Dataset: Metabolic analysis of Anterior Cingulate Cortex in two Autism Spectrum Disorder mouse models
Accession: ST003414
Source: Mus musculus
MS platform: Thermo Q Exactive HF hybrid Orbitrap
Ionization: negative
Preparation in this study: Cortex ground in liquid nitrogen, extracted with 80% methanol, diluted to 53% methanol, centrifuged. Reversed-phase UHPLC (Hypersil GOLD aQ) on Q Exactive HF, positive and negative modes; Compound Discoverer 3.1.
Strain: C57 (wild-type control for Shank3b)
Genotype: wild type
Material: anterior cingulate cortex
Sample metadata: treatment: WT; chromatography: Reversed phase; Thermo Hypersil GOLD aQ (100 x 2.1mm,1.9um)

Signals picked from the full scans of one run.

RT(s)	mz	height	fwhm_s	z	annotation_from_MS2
875	846.5682	1.2e6	4	1
875	303.2065	6.2e6	4	1
875	578.3470	1.3e6	4	1
875	697.4731	1.2e6	5	1
875	727.3693	1.1e6	5	-
876	409.2580	1.1e7	5	1
876	639.4499	9.3e6	4	1
876	304.3317	5.4e6	7	-
876	385.2365	5.0e6	6	1
876	403.1595	2.9e6	4	1
876	304.8401	2.8e6	4	-
876	301.6385	2.7e6	4	-
876	301.4057	2.5e6	4	-
876	851.6464	2.3e6	4	1
876	480.1938	1.9e6	5	1
876	479.1957	1.7e6	5	-
876	683.4575	1.7e6	5	1
876	301.3977	1.5e6	4	-
876	717.4265	1.4e6	4	1
876	591.4638	1.4e6	6	-
876	526.2948	1.2e6	3	-	LPE 22:5, C27H46NO7P [M-H]-
876	303.2330	2.8e9	4	1
876	625.4339	7.4e7	4	1
876	607.4745	2.0e7	3	1
876	425.2588	8.8e6	4	1
876	629.4574	6.5e6	4	1
876	669.4418	5.1e6	4	1
876	408.2616	5.1e6	5	-
876	259.2432	4.5e6	4	1
876	305.0760	2.6e6	4	-
876	223.0291	1.9e6	5	-
876	968.6353	1.6e6	3	1
876	724.4156	1.3e6	5	1
876	668.4444	1.3e6	4	-
876	967.6344	1.2e6	3	-
877	388.2541	3.5e6	4	1
877	723.4168	1.2e6	6	-
878	597.3059	8.9e6	5	1	LPI 18:1, C27H51O12P [M-H]-
878	299.2595	4.2e6	5	1
878	798.5679	1.9e6	3	-
